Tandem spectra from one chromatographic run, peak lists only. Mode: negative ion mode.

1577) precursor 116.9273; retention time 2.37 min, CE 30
90.0084 ... 2
99.9246 ... 22
116.9272 ... 100

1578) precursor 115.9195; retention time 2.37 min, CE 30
89.0135 ... 54
99.9247 ... 10
109.9609 ... 6
115.9194 ... 100

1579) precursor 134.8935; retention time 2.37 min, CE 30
80.1339 ... 1
99.9248 ... 1
132.7975 ... 1
134.8935 ... 100

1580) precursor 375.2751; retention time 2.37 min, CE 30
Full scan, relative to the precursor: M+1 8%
129.8725 ... 75
217.0006 ... 91
291.0898 ... 100

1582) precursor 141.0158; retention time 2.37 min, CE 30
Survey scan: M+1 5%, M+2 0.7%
103.8683 ... 100

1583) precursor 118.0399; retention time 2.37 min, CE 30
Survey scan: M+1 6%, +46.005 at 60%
91.0290 ... 43
100.9249 ... 56
118.0401 ... 100

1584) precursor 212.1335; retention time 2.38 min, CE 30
92.0492 ... 27
136.0427 ... 22
141.0003 ... 31
146.0965 ... 49
148.1122 ... 100
156.0115 ... 19

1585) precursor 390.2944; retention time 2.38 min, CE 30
188.9159 ... 74
220.7189 ... 77
220.7404 ... 100
225.9096 ... 87
259.4685 ... 68

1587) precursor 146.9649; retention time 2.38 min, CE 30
85.1162 ... 100
107.6178 ... 98
109.5188 ... 96

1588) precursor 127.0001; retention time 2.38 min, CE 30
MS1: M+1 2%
94.9188 ... 100
107.5881 ... 76

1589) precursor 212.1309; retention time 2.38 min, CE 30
92.0493 ... 30
134.0268 ... 6
136.0425 ... 22
141.0004 ... 31
146.0965 ... 48
148.1121 ... 100
156.0116 ... 23

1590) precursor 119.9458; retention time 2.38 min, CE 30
120.0191 ... 11
120.0556 ... 100

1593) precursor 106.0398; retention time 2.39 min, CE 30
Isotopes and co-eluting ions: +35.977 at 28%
76.6134 ... 3
76.6184 ... 2
96.0540 ... 3
102.8149 ... 3
106.0398 ... 100

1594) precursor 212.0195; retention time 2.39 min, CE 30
92.0493 ... 27
136.0426 ... 19
141.0003 ... 28
146.0965 ... 41
148.1121 ... 100
156.0115 ... 21

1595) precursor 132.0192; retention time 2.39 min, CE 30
77.0131 ... 100
91.0288 ... 90

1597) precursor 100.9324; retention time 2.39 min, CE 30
77.9429 ... 1
100.9323 ... 100

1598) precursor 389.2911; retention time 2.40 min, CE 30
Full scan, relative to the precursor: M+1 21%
118.9680 ... 87
131.0399 ... 89
224.9336 ... 100
312.3074 ... 76

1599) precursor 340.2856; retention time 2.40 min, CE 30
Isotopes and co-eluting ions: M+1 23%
107.9740 ... 96
211.1140 ... 100
333.9454 ... 100

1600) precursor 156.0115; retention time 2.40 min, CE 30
79.9798 ... 2
92.0493 ... 41
129.0448 ... 2
156.0115 ... 100

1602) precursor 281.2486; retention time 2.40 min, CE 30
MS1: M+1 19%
281.1533 ... 1
281.2484 ... 100
281.3069 ... 1
281.3221 ... 1

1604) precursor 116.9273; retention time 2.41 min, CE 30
99.9246 ... 23
116.9273 ... 100

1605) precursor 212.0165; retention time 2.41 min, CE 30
92.0494 ... 29
136.0427 ... 23
141.0004 ... 34
146.0965 ... 47
148.1122 ... 100
156.0117 ... 19

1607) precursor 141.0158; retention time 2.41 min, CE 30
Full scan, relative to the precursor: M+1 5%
71.6843 ... 65
73.4196 ... 63
141.0195 ... 100

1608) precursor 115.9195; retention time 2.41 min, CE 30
81.8813 ... 3
88.0104 ... 3
89.0131 ... 22
94.9197 ... 3
99.9245 ... 18
102.9638 ... 3
115.9194 ... 100

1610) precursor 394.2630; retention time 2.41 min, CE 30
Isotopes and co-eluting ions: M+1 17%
83.6022 ... 54
126.4655 ... 62
220.7247 ... 100

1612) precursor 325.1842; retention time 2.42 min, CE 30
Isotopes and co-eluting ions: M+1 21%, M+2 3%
81.2940 ... 1
161.0093 ... 2
183.0112 ... 3
214.3426 ... 2
325.1844 ... 100

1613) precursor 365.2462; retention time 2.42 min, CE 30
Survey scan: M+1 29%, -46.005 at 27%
201.0244 ... 32
202.8171 ... 8
281.2484 ... 92
282.9491 ... 9
283.2627 ... 100
299.2014 ... 11
301.2153 ... 34
321.2406 ... 46
333.2034 ... 13

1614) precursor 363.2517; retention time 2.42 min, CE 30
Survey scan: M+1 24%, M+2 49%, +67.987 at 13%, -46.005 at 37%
281.2486 ... 100
363.2516 ... 23

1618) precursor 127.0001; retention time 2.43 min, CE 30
80.5437 ... 100
83.1951 ... 100

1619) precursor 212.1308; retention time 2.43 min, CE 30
92.0493 ... 28
134.0274 ... 6
136.0427 ... 21
141.0005 ... 30
146.0965 ... 45
148.1122 ... 100
156.0115 ... 21

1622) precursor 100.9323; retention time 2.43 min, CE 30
99.9246 ... 68
100.9323 ... 100

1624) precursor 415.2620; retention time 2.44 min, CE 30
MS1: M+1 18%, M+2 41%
73.8853 ... 80
89.8827 ... 81
304.2557 ... 100
343.2076 ... 89

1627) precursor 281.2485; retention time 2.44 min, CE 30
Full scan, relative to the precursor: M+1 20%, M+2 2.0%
70.3102 ... 1
281.2485 ... 100

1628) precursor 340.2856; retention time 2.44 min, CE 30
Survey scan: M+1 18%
163.1120 ... 100
164.1154 ... 85

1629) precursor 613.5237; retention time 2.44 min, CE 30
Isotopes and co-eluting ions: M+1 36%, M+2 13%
281.2485 ... 100

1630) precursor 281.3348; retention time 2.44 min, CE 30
281.1762 ... 1
281.1919 ... 1
281.2486 ... 100
281.3068 ... 1
281.3234 ... 1
281.3398 ... 1

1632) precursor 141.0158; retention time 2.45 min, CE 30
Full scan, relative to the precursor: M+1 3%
78.6812 ... 54
112.1358 ... 71
141.0194 ... 100

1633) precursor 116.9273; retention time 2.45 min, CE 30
99.9245 ... 22
116.9273 ... 100

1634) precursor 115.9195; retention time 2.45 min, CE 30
89.0132 ... 25
99.9244 ... 24
115.9196 ... 100

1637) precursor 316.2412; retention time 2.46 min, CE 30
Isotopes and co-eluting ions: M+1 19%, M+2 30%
214.8789 ... 100
241.9660 ... 20

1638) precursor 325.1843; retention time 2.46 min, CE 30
161.0104 ... 1
183.0122 ... 3
217.9885 ... 1
305.9569 ... 1
309.7352 ... 1
325.1844 ... 100

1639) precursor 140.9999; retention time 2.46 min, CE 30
70.8636 ... 87
123.5886 ... 100

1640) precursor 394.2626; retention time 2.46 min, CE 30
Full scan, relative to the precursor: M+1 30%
107.4992 ... 57
109.3744 ... 78
220.7236 ... 100
248.0115 ... 77
298.7711 ... 80

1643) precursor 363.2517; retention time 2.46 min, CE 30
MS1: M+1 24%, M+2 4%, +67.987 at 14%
281.2487 ... 100
363.2513 ... 21

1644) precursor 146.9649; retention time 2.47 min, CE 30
106.7078 ... 96
110.0463 ... 95
116.6337 ... 98
126.2350 ... 99
138.0159 ... 100

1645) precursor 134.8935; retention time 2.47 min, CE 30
133.2985 ... 1
134.8935 ... 100

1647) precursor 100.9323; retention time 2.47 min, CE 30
85.9474 ... 1
100.9323 ... 100

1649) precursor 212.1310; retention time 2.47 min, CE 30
92.0493 ... 29
134.0272 ... 7
136.0427 ... 24
141.0004 ... 29
146.0965 ... 41
148.1121 ... 100
156.0115 ... 21
212.1342 ... 6

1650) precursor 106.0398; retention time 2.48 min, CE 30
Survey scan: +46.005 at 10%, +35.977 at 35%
106.0399 ... 100

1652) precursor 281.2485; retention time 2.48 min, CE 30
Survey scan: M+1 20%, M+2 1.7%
70.3104 ... 1
281.2485 ... 100

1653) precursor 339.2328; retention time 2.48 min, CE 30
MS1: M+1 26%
163.1119 ... 58
339.2332 ... 100

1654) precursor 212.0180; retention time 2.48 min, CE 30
92.0493 ... 28
134.0265 ... 6
136.0425 ... 25
141.0005 ... 30
146.0965 ... 44
148.1121 ... 100
156.0115 ... 20

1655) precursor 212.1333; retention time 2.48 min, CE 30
92.0493 ... 29
134.0268 ... 7
136.0425 ... 22
141.0004 ... 31
146.0966 ... 47
148.1121 ... 100
156.0114 ... 20
212.1322 ... 6

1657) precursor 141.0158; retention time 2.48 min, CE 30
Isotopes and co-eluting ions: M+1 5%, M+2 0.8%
73.8492 ... 21
87.9156 ... 21
112.7424 ... 21
137.7480 ... 23
141.0198 ... 100

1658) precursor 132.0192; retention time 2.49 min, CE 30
77.0132 ... 100
91.0288 ... 29
115.0533 ... 21

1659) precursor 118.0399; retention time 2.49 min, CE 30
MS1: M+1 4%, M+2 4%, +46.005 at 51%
91.0290 ... 65
100.9246 ... 40
118.0396 ... 100

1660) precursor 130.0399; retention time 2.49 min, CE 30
79.5005 ... 9
89.0132 ... 32
107.4608 ... 10
127.8416 ... 9
130.0397 ... 100

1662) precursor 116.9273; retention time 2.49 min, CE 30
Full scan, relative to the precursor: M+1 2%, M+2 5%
90.0084 ... 2
99.9245 ... 21
116.9272 ... 100

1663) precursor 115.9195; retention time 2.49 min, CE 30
89.0132 ... 76
99.9248 ... 14
115.9197 ... 100

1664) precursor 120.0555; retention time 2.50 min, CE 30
79.0290 ... 7
118.1288 ... 4
120.0554 ... 100

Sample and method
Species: Homo sapiens
Instrument: Thermo Q Exactive HF hybrid Orbitrap
Time: 6 days
Material: iPSC-derived cardiomyocytes
Genotype: HADHA knockout
Treatment: fatty acid supplementation
Method: reversed phase C18, negative mode
Mass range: lowmz
Study: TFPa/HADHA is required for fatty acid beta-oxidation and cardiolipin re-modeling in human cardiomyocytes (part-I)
